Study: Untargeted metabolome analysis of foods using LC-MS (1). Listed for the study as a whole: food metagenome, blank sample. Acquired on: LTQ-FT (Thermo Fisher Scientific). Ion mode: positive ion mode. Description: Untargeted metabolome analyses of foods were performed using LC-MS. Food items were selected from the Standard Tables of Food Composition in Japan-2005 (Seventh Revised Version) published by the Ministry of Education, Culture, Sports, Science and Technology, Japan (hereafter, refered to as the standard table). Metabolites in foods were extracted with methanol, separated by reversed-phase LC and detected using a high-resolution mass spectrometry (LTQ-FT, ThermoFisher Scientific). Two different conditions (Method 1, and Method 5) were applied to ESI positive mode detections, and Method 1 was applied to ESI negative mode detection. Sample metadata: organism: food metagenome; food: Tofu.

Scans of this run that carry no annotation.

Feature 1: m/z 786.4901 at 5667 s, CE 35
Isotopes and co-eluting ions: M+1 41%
Product m/z: 768.3101, 750.5964, 725.3277, 668.5353, 645.4710, 628.5704, 627.4797, 609.5244, 545.3771
norm. int.: 503, 172, 52, 1000, 49, 43, 198, 46, 63

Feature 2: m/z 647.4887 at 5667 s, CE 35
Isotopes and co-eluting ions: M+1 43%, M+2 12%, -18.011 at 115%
Product m/z: 629.5456, 611.6339, 573.3441, 555.5165, 537.5068, 533.8188, 530.8029, 529.2449, 517.5342, 319.1027
norm. int.: 1000, 493, 63, 77, 66, 50, 49, 60, 65, 48

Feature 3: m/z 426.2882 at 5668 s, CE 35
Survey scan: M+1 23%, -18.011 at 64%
Product m/z: 408.0755, 404.3244, 390.2625, 382.4082, 376.8676, 373.4472, 368.3401, 354.2538, 219.0615, 187.2004
norm. int.: 1000, 173, 431, 404, 227, 158, 150, 238, 158, 132

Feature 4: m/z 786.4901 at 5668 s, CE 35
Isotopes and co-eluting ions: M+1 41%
Product m/z: 771.1609, 770.3773, 769.3013, 752.4670, 734.4199, 670.5213, 669.3445, 654.6331, 629.4056, 611.5836
norm. int.: 138, 1000, 165, 433, 128, 510, 521, 177, 279, 148

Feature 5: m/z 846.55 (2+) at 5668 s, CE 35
Product m/z: 828.5599, 810.5034, 792.4924, 746.4253, 730.4584, 728.6752, 714.5937, 646.5237, 606.4463, 403.3118
norm. int.: 1000, 180, 95, 448, 102, 103, 400, 142, 121, 212

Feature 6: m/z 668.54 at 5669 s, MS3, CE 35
Product m/z: 650.5055, 588.5499, 570.5352, 500.4233, 392.3724, 374.3003, 351.4995, 336.3516, 318.1619, 220.0678
norm. int.: 168, 151, 1000, 107, 844, 544, 77, 132, 247, 68

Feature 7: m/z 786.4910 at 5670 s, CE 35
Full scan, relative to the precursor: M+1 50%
Product m/z: 768.4638, 750.5350, 725.3931, 668.5899, 667.9323, 654.3692, 645.4753, 628.3895, 627.4101, 545.5516
norm. int.: 538, 360, 46, 1000, 73, 43, 89, 103, 272, 151

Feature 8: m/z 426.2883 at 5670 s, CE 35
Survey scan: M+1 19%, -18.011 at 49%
Product m/z: 409.0919, 408.3659, 391.4674, 389.3445, 378.4247, 357.1372, 339.1462, 327.9464, 315.3021, 271.1690
norm. int.: 94, 1000, 144, 144, 163, 181, 177, 156, 103, 86

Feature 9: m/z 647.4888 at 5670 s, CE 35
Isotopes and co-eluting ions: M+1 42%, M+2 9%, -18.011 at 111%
Product m/z: 637.9800, 636.3094, 629.5972, 611.5698, 539.8008, 533.6837, 531.7085, 478.4460, 367.3423, 337.2297
norm. int.: 110, 266, 1000, 116, 130, 187, 121, 92, 279, 104

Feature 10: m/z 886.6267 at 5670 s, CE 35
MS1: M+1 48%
Product m/z: 869.7591, 868.9774, 868.1351, 827.2053, 769.9692, 737.6353, 711.1766, 685.3736, 610.1669, 414.1473
norm. int.: 881, 377, 1000, 292, 256, 324, 367, 233, 210, 281

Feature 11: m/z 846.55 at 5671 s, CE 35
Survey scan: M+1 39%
Product m/z: 828.4835, 810.5942, 746.2975, 728.2346, 714.7643, 710.3574, 706.5604, 646.4593, 606.4688, 585.7614
norm. int.: 1000, 182, 698, 155, 184, 214, 279, 464, 139, 107

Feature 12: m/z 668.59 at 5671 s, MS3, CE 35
Product m/z: 650.4332, 570.5491, 501.6011, 392.3124, 374.2216, 351.2683, 336.1814, 318.1482, 300.2381, 238.0975
norm. int.: 236, 1000, 49, 576, 421, 65, 112, 216, 61, 89

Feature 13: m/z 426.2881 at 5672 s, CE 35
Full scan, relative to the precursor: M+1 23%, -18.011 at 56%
Product m/z: 409.2214, 408.3728, 407.7486, 395.4192, 390.7113, 377.0481, 366.3250, 363.3409, 300.1028, 155.1937
norm. int.: 873, 844, 1000, 785, 667, 377, 608, 378, 455, 319

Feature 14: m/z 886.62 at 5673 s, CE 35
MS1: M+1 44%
Product m/z: 868.8168, 868.2018, 850.5418, 827.6780, 798.4749, 781.2498, 701.8054, 546.4716, 538.4554, 421.2086
norm. int.: 724, 1000, 830, 854, 720, 662, 541, 480, 647, 723

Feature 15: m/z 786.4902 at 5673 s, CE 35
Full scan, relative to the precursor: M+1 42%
Product m/z: 771.3847, 770.5674, 769.5511, 752.5002, 694.6014, 670.6312, 654.8589, 629.4932, 614.2487, 546.5175
norm. int.: 136, 1000, 556, 580, 236, 204, 160, 212, 189, 133

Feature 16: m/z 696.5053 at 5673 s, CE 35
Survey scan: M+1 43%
Product m/z: 623.0701, 611.5043, 598.4337, 560.0363, 305.3271, 277.9464, 253.9952
norm. int.: 400, 429, 495, 818, 1000, 494, 380

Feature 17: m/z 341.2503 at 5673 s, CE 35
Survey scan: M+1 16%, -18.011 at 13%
Product m/z: 323.3233, 211.1039, 169.0957
norm. int.: 1000, 64, 78

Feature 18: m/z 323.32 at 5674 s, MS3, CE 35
Product m/z: 305.2598, 295.1506, 287.3360, 276.3372, 221.0816, 197.1734, 170.9369, 167.0196, 159.1908, 142.6491
norm. int.: 1000, 414, 640, 282, 340, 277, 251, 295, 329, 236

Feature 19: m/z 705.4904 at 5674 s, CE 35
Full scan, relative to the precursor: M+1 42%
Product m/z: 687.4750, 606.9065, 605.5767, 547.4767, 543.7488, 499.3304, 409.3676, 354.3322, 353.4172
norm. int.: 484, 54, 437, 111, 46, 71, 1000, 66, 542

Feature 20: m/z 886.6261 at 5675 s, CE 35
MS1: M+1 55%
Product m/z: 868.6100, 858.8785, 850.2190, 843.7657, 825.9623, 801.3118, 786.6134, 657.9560, 611.5889, 489.5853
norm. int.: 1000, 453, 419, 410, 882, 326, 475, 607, 410, 441

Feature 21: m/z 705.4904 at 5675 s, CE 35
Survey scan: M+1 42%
Product m/z: 687.6786, 605.3226, 548.3274, 547.5040, 410.3818, 409.3741, 375.3127, 354.3123, 353.2950, 319.2567
norm. int.: 156, 132, 177, 226, 154, 1000, 129, 142, 924, 142

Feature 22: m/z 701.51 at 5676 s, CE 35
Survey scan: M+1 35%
Product m/z: 684.1533, 683.2626, 642.1794, 631.5099, 603.4206, 569.5958, 545.5103, 407.4047, 373.3543, 351.3817
norm. int.: 483, 989, 161, 204, 290, 261, 1000, 517, 352, 786

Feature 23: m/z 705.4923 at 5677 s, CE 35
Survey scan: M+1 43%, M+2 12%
Product m/z: 688.5814, 687.6384, 664.2540, 661.5710, 606.5789, 605.5007, 544.0292, 409.4774, 351.2108, 251.0503
norm. int.: 362, 306, 485, 271, 273, 421, 591, 1000, 303, 290

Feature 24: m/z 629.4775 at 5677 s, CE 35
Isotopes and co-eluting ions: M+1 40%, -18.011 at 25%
Product m/z: 612.3129, 611.5018, 593.4933, 555.6849, 537.4468, 519.3758, 515.4552
norm. int.: 43, 1000, 53, 56, 57, 49, 91

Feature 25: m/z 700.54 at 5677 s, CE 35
Product m/z: 683.4199, 654.9487, 639.1456, 559.2270, 499.3884, 374.4563, 351.4276, 334.2356, 317.3460, 197.1515
norm. int.: 703, 507, 187, 239, 431, 301, 611, 340, 1000, 177

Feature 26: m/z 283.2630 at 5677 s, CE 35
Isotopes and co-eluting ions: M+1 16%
Product m/z: 265.1664, 247.2315, 224.9448, 212.9993, 199.1512, 135.1732
norm. int.: 1000, 359, 95, 51, 57, 63

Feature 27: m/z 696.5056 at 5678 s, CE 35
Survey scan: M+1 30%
Product m/z: 665.8732, 585.4362, 525.0120, 423.3810
norm. int.: 1000, 259, 115, 265

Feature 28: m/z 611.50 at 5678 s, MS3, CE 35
Product m/z: 555.6623, 537.5819, 519.4721, 501.6439, 499.6502, 485.7171, 390.6277, 385.3491, 361.3940, 195.2382
norm. int.: 463, 1000, 472, 241, 224, 206, 242, 417, 276, 338

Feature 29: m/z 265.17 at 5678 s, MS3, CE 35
Product m/z: 247.2067, 149.1523, 95.1168
norm. int.: 1000, 96, 42

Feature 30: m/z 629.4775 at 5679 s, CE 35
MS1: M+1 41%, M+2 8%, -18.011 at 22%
Product m/z: 612.3726, 611.5248, 593.3703, 537.3830, 515.4874, 487.4401, 451.4917, 351.2044, 269.2780, 199.1853
norm. int.: 117, 1000, 96, 141, 167, 56, 42, 66, 83, 43

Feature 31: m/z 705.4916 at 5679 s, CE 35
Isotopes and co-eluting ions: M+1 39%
Product m/z: 687.3749, 605.4485, 590.3384, 581.7026, 547.6126, 410.3358, 409.2518, 392.4431, 353.3480, 319.3048
norm. int.: 156, 182, 127, 100, 227, 164, 1000, 120, 987, 138

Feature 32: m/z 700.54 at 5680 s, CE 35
Product m/z: 683.3991, 682.0986, 631.6122, 615.2297, 603.6013, 601.8456, 551.3076, 545.5370, 407.3856, 351.3613
norm. int.: 1000, 283, 616, 324, 206, 301, 184, 367, 266, 287

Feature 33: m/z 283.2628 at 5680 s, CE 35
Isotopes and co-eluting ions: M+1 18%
Product m/z: 265.2442, 247.2695, 225.2397, 185.1213, 177.1233, 149.0753, 142.9388, 135.1151, 123.1001, 120.9778
norm. int.: 1000, 386, 112, 43, 49, 57, 45, 109, 46, 46

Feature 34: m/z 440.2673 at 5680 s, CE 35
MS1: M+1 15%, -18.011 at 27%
Product m/z: 422.2890, 404.6969, 394.3938, 391.2877, 339.3855, 328.3297, 295.2021, 243.0778, 186.8230, 147.1204
norm. int.: 1000, 135, 94, 101, 73, 101, 112, 67, 70, 82

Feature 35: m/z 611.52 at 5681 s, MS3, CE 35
Product m/z: 593.5958, 555.6048, 537.4662, 519.4827, 439.6292, 385.5386, 375.2627, 351.5066, 327.3420, 291.3792
norm. int.: 596, 1000, 306, 434, 166, 247, 176, 223, 123, 175

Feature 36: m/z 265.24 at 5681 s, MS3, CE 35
Product m/z: 247.1709, 229.1792, 223.2675, 206.9929, 164.8269, 151.1979, 137.1542, 135.0588, 109.2146, 97.0224
norm. int.: 1000, 72, 178, 57, 71, 81, 70, 124, 103, 61

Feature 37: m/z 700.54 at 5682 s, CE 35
Product m/z: 683.8875, 683.1801, 682.0424, 647.3531, 631.5023, 601.3686, 526.7944, 407.2216, 351.2913, 333.0048
norm. int.: 173, 1000, 168, 238, 316, 177, 198, 272, 196, 180

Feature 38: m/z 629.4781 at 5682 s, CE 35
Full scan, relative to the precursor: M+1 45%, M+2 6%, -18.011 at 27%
Product m/z: 611.4819, 515.4821, 383.4572
norm. int.: 1000, 117, 58

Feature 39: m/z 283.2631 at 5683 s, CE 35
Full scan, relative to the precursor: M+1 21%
Product m/z: 265.2541, 225.2212, 213.1068, 199.1476, 185.0145, 181.0374, 177.1273, 171.1410, 148.9625, 94.9361
norm. int.: 1000, 83, 74, 77, 44, 43, 67, 47, 69, 63

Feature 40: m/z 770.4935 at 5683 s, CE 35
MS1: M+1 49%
Product m/z: 752.6702, 751.6192, 735.3853, 702.3956, 683.2404, 652.1491, 609.3912, 487.3151, 472.5787, 400.1898
norm. int.: 363, 262, 205, 320, 288, 387, 340, 210, 1000, 250

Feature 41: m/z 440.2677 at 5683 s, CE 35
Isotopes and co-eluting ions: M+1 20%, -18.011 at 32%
Product m/z: 422.2466, 404.4774, 394.1791, 390.9821, 357.3811, 353.2530, 281.2056, 226.8549, 144.9722, 134.9592
norm. int.: 1000, 156, 132, 105, 122, 113, 142, 124, 135, 139

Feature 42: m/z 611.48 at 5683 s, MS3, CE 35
Product m/z: 593.6262, 555.5681, 537.3041, 519.2534, 485.4898, 439.5174, 435.6324, 421.4390, 385.5439, 377.2175
norm. int.: 613, 1000, 284, 299, 115, 118, 136, 207, 210, 111

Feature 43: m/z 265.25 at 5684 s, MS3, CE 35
Product m/z: 247.2366, 165.3010, 149.2031, 135.1678, 123.1690, 109.0406
norm. int.: 1000, 45, 50, 88, 56, 63

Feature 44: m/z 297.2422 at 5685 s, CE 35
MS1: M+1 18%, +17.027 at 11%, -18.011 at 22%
Product m/z: 279.2172, 239.1803, 196.9563
norm. int.: 1000, 75, 54

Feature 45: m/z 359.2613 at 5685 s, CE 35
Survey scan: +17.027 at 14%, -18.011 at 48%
Product m/z: 341.3105, 323.3749, 265.3058, 251.2890, 247.3007
norm. int.: 1000, 44, 100, 348, 74

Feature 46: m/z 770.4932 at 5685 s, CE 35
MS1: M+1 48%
Product m/z: 367.4829
norm. int.: 1000

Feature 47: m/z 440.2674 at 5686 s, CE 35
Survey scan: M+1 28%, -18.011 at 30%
Product m/z: 422.1006, 405.2915, 386.3573, 360.3120, 357.3917, 339.3592, 302.8038, 247.9827, 166.9774, 159.0868
norm. int.: 1000, 135, 172, 136, 138, 189, 126, 133, 131, 198

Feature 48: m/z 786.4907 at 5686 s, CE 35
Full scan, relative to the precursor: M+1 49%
Product m/z: 769.4183, 768.4782, 751.4702, 750.7108, 726.4465, 669.3941, 668.3965, 646.5998, 645.5038, 628.6172
norm. int.: 826, 574, 312, 102, 102, 1000, 388, 155, 100, 210

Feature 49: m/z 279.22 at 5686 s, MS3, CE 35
Product m/z: 261.3082, 243.2487, 237.0126, 221.1634, 203.3073, 197.0203, 183.0863, 150.9518, 108.9764, 94.9602
norm. int.: 1000, 244, 343, 823, 372, 184, 385, 159, 158, 192

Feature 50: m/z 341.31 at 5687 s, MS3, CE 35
Product m/z: 323.3044, 255.3494, 251.2177, 247.2900, 241.3731, 233.2228, 181.3481, 159.0792, 145.0693, 121.0398
norm. int.: 1000, 115, 890, 601, 216, 639, 85, 103, 132, 210

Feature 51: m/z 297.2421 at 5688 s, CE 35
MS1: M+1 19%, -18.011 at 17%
Product m/z: 279.2417, 239.2021, 196.8855
norm. int.: 1000, 122, 65

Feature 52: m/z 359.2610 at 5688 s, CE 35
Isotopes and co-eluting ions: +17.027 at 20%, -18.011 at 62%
Product m/z: 341.3237, 265.2620, 251.2360, 247.1924
norm. int.: 1000, 121, 270, 48

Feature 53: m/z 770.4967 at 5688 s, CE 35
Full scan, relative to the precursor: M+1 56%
Product m/z: 752.8245, 734.4417, 711.1150, 682.4689, 672.9135, 636.5596, 552.6198, 539.5339, 503.5468, 474.3688
norm. int.: 575, 711, 776, 240, 534, 285, 192, 1000, 998, 605

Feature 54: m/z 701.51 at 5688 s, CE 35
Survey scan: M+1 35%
Product m/z: 684.3522, 683.4725, 561.5122, 535.6467, 433.1598, 411.0948, 408.2974, 407.3766, 389.2382, 258.2747
norm. int.: 489, 718, 575, 585, 485, 350, 846, 1000, 493, 307

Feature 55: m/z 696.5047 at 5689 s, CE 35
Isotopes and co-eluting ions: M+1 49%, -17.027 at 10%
Product m/z: 680.3489, 651.7989, 648.6483, 613.6350, 599.3133, 571.6489, 496.3569, 471.4221, 407.4588, 308.9815
norm. int.: 1000, 140, 134, 128, 250, 160, 154, 134, 127, 130

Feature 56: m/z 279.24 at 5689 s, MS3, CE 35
Product m/z: 261.2637, 243.2698, 237.2299, 221.1658, 219.1620, 183.0988, 173.1607, 169.0367, 155.1938, 124.9437
norm. int.: 866, 250, 144, 1000, 133, 296, 116, 254, 158, 128

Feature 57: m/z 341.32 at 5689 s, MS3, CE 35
Product m/z: 323.3119, 251.2518, 247.3010, 233.2259, 187.1811, 173.0808, 159.0681, 149.1802, 132.9029, 120.9490
norm. int.: 535, 748, 293, 1000, 332, 403, 206, 266, 204, 209

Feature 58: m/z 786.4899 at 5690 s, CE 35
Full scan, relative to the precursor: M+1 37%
Product m/z: 768.5020, 767.8288, 750.6000, 668.4315, 645.5516, 628.5157, 627.5696, 609.5156, 545.3996, 505.4774
norm. int.: 562, 122, 390, 1000, 180, 101, 322, 129, 89, 117

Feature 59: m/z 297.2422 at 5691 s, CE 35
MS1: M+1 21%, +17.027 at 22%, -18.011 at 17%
Product m/z: 279.1316, 239.1158, 197.1146
norm. int.: 1000, 134, 63

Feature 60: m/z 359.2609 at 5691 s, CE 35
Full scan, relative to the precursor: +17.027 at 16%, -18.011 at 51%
Product m/z: 341.2332, 265.3075, 251.2893
norm. int.: 1000, 88, 289

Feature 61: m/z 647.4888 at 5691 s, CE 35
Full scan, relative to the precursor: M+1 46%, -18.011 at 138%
Product m/z: 629.5309, 611.5108, 515.7358
norm. int.: 1000, 160, 51

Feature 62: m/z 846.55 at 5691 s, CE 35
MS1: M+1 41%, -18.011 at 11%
Product m/z: 828.5135, 810.5788, 793.6636, 792.4684, 746.3613, 728.4427, 714.5471, 706.4463, 646.4337, 606.3467
norm. int.: 1000, 196, 81, 199, 385, 259, 100, 124, 443, 94

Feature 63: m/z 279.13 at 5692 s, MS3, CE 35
Product m/z: 261.2480, 237.1743, 223.3252, 221.2134, 203.2636, 183.0115, 123.0246, 108.9859, 97.0907, 94.9717
norm. int.: 1000, 456, 97, 904, 283, 929, 132, 134, 262, 145

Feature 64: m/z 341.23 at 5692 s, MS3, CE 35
Product m/z: 323.1485, 251.2796, 247.1754, 235.2905, 233.2500, 231.0025, 172.9908, 159.0942, 135.1017, 120.9040
norm. int.: 171, 1000, 312, 217, 845, 156, 191, 341, 308, 452

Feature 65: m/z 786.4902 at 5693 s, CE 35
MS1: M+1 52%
Product m/z: 768.4144, 750.5540, 725.3433, 668.4512, 645.3438, 628.5576, 627.6645, 609.5625, 545.5679, 505.3943
norm. int.: 604, 321, 103, 1000, 179, 89, 193, 45, 68, 50

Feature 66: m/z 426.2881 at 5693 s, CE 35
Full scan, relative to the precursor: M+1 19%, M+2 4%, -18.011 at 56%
Product m/z: 409.0586, 408.1475, 390.4051, 385.2296, 372.8806, 341.2960, 339.2455, 331.9156, 286.3105, 204.0716
norm. int.: 118, 1000, 344, 103, 168, 92, 127, 123, 115, 98

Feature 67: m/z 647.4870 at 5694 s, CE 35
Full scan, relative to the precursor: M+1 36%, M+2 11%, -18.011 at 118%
Product m/z: 629.5427, 620.6112, 611.6917, 585.7238, 537.7188, 533.7175, 531.6964, 497.5353, 435.6778, 414.9548
norm. int.: 1000, 117, 168, 115, 76, 115, 118, 68, 81, 69

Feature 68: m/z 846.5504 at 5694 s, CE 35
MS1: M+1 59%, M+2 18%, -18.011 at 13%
Product m/z: 828.4442, 810.5361, 792.9302, 746.4442, 728.5750, 714.3368, 706.5157, 646.4383, 606.3217, 514.3492
norm. int.: 1000, 101, 51, 473, 270, 173, 131, 402, 127, 68

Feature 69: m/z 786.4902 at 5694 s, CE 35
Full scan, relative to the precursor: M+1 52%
Product m/z: 769.4593, 768.3458, 751.6321, 750.6434, 725.4011, 669.5189, 668.5013, 646.5068, 628.7024, 627.8128
norm. int.: 976, 214, 240, 128, 135, 1000, 596, 165, 259, 136

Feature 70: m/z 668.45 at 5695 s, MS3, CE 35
Product m/z: 650.0812, 588.5842, 570.5048, 550.6884, 392.3842, 374.2643, 336.1418, 332.5855, 318.2637, 300.0929
norm. int.: 155, 268, 1000, 82, 516, 277, 79, 86, 294, 176

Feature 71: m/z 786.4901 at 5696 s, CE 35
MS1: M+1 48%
Product m/z: 768.3563, 750.4612, 670.1893, 668.4932, 646.6119, 645.4893, 627.4148, 609.7564, 505.3578, 228.9477
norm. int.: 841, 378, 75, 1000, 61, 135, 184, 75, 54, 60

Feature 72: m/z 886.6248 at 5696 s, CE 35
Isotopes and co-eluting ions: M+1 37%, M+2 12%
Product m/z: 868.3555, 851.9315, 756.6326, 729.7371, 720.5221, 716.2624, 608.6611, 519.4579, 510.4199, 335.0643
norm. int.: 1000, 240, 209, 222, 218, 378, 552, 453, 354, 289

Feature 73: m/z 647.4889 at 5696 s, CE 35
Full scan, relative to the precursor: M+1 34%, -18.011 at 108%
Product m/z: 629.5619, 628.8046, 611.6312, 587.7391, 515.4935, 505.3904, 473.5784, 445.4637, 425.7654, 271.2227
norm. int.: 1000, 241, 386, 213, 99, 111, 84, 116, 129, 71

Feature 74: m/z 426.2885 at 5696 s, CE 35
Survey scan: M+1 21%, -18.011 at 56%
Product m/z: 409.2405, 408.2806, 391.1830, 390.2167, 368.4325, 338.9913, 275.9784, 217.1779, 187.1025, 175.2236
norm. int.: 114, 1000, 219, 241, 179, 117, 333, 139, 268, 242

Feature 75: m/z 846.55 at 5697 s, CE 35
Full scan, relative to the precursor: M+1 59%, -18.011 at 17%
Product m/z: 828.6633, 810.5352, 809.6522, 746.2930, 728.2861, 702.1740, 634.3035, 606.4410, 552.4777, 548.3085
norm. int.: 917, 245, 183, 1000, 244, 116, 84, 98, 101, 130

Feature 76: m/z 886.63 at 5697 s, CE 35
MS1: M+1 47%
Product m/z: 868.7056, 827.0434, 805.6493, 776.8226, 699.1318, 593.9426, 578.4018, 488.5264, 359.6519, 335.1254
norm. int.: 1000, 830, 546, 767, 626, 429, 269, 403, 516, 339

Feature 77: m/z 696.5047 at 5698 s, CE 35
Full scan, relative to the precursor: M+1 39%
Product m/z: 678.5750, 665.3928, 657.9706, 643.4265, 545.4875, 536.6868, 521.8021, 507.7462, 447.6643, 315.2292
norm. int.: 1000, 613, 228, 548, 424, 225, 237, 203, 354, 385

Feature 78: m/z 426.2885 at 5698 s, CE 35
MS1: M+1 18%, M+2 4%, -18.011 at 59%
Product m/z: 408.9449, 407.9955, 384.2599, 377.0818, 366.4221, 354.2928, 327.3885, 281.2396, 257.1703, 232.2846
norm. int.: 427, 1000, 144, 151, 151, 91, 117, 111, 156, 99

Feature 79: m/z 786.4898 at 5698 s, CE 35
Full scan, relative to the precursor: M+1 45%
Product m/z: 769.5150, 768.6409, 751.4786, 750.3001, 725.2828, 669.5524, 668.5296, 628.6155, 627.6824, 505.9345
norm. int.: 470, 175, 327, 93, 71, 1000, 324, 327, 103, 76

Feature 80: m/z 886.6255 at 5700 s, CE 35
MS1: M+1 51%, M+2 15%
Product m/z: 869.9947, 868.2133, 851.6145, 800.5625, 798.5462, 770.6514, 754.4135, 733.2971, 714.6016, 455.6555
norm. int.: 298, 1000, 338, 481, 272, 728, 333, 459, 350, 460

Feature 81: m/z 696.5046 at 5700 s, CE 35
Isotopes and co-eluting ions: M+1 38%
Product m/z: 668.5855, 665.4880, 664.3510, 661.5501, 643.5097, 625.6419, 555.7651, 547.6826, 545.4725, 311.1075
norm. int.: 310, 727, 982, 1000, 460, 409, 307, 311, 291, 315

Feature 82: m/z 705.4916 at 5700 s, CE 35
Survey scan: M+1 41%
Product m/z: 687.5588, 641.6627, 605.5535, 589.7521, 547.6067, 409.2952, 353.2781, 319.3809
norm. int.: 343, 54, 252, 55, 199, 1000, 618, 91

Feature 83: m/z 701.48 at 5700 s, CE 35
Product m/z: 684.4075, 683.5446, 631.5895, 601.3528, 545.5536, 407.4633, 390.9057, 351.3052, 349.2994, 317.2986
norm. int.: 542, 1000, 418, 319, 378, 695, 290, 416, 414, 521

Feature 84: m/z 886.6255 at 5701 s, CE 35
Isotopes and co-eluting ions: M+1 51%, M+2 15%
Product m/z: 869.4686, 829.8831, 807.6367, 799.9238, 773.4684, 749.6500, 699.3759, 627.3544, 559.2254, 482.7756
norm. int.: 1000, 195, 344, 221, 169, 327, 159, 322, 221, 167

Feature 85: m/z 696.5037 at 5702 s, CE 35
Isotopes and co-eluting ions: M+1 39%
Product m/z: 679.6976, 678.5505, 665.5230, 664.4124, 643.4906, 625.4570, 598.4980, 592.2105, 588.9274, 525.5366
norm. int.: 402, 298, 1000, 403, 269, 239, 334, 269, 243, 371

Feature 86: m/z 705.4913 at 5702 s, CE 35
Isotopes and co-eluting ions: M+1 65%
Product m/z: 687.3851, 606.5086, 605.5103, 581.4962, 548.5124, 547.5662, 533.5565, 409.4189, 353.3465, 333.1270
norm. int.: 364, 59, 237, 53, 61, 135, 56, 1000, 488, 56

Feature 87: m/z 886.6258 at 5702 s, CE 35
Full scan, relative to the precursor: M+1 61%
Product m/z: 869.5746, 855.3337, 715.5641, 707.4929, 699.7379, 623.6087, 593.6610, 575.3959, 557.3381, 545.6462
norm. int.: 813, 291, 350, 364, 250, 282, 351, 319, 1000, 325

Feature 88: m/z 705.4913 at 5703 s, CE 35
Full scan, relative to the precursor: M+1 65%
Product m/z: 688.5806, 687.6277, 672.5279, 660.1490, 547.4645, 429.1734, 411.1402, 409.2737, 354.3254, 353.3196
norm. int.: 290, 344, 237, 194, 390, 547, 259, 1000, 642, 927

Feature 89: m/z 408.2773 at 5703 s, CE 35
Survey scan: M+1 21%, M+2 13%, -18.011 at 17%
Product m/z: 391.4099, 390.4789, 372.9468, 367.0517, 365.3842, 359.2790, 341.4117, 323.3796, 279.2479, 260.8688
norm. int.: 171, 1000, 207, 147, 133, 297, 149, 269, 140, 196

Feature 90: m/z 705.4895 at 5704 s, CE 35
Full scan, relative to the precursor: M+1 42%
Product m/z: 689.3257, 687.6612, 605.5453, 593.0458, 581.6363, 547.5302, 409.3780, 375.2126, 354.1660, 353.3274
norm. int.: 110, 440, 519, 146, 105, 442, 902, 236, 80, 1000

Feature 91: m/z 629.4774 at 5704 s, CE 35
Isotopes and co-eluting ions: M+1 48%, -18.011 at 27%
Product m/z: 612.5070, 611.5010, 593.6182, 515.3770
norm. int.: 69, 1000, 63, 72

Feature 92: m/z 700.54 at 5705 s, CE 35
Product m/z: 683.3617, 654.6478, 603.7445, 603.1395, 589.4968, 545.3973, 515.3701, 405.8837, 373.3084, 317.3291
norm. int.: 1000, 304, 670, 507, 499, 711, 338, 308, 332, 472

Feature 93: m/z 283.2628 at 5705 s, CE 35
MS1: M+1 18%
Product m/z: 265.2558, 247.2258, 227.1061, 224.9496, 150.9658, 149.0461, 135.1115, 121.0585, 109.0660, 94.8556
norm. int.: 1000, 443, 81, 77, 52, 102, 82, 49, 66, 68

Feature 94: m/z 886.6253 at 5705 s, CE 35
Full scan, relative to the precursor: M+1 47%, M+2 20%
Product m/z: 869.6888, 851.4626, 830.0530, 788.7211, 715.6025, 699.6058, 625.4005, 561.6193, 546.0360, 445.2072
norm. int.: 1000, 324, 189, 512, 372, 524, 219, 409, 240, 164

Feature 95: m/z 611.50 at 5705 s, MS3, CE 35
Product m/z: 593.5789, 575.3917, 557.9034, 555.5270, 501.6789, 419.4486, 385.6912, 267.8972, 215.4984, 183.1104
norm. int.: 448, 313, 512, 1000, 282, 427, 287, 303, 234, 214

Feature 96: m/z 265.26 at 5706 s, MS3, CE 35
Product m/z: 247.2211, 229.0219, 219.2772, 193.1226, 177.2662, 168.8435, 165.0194, 151.1470, 96.8999, 70.9375
norm. int.: 1000, 239, 209, 79, 50, 53, 67, 65, 105, 58

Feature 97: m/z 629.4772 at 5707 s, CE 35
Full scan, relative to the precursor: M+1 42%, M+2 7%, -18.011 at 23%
Product m/z: 611.5299, 593.2644, 537.7837, 519.5615, 515.5742, 401.3334, 384.3897, 383.3853
norm. int.: 1000, 97, 95, 89, 93, 46, 41, 78

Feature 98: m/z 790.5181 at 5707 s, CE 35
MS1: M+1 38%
Product m/z: 773.4694, 772.3454, 771.5707, 754.3541, 736.5578, 672.1882, 654.4472, 631.4939, 613.7073, 531.4915
norm. int.: 105, 1000, 115, 709, 85, 363, 521, 139, 141, 86

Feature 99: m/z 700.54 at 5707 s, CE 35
Product m/z: 683.5117, 682.4691, 656.8817, 651.4597, 603.4107, 571.6634, 502.5202, 501.4963, 439.8688, 317.2819
norm. int.: 1000, 447, 203, 440, 621, 348, 248, 407, 213, 235

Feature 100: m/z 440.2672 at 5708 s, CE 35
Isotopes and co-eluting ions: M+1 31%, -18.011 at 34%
Product m/z: 424.7628, 423.3741, 422.0497, 408.7306, 405.2136, 353.3307, 351.1090, 346.2784, 297.2294, 268.0665
norm. int.: 209, 156, 1000, 241, 479, 183, 228, 138, 215, 160
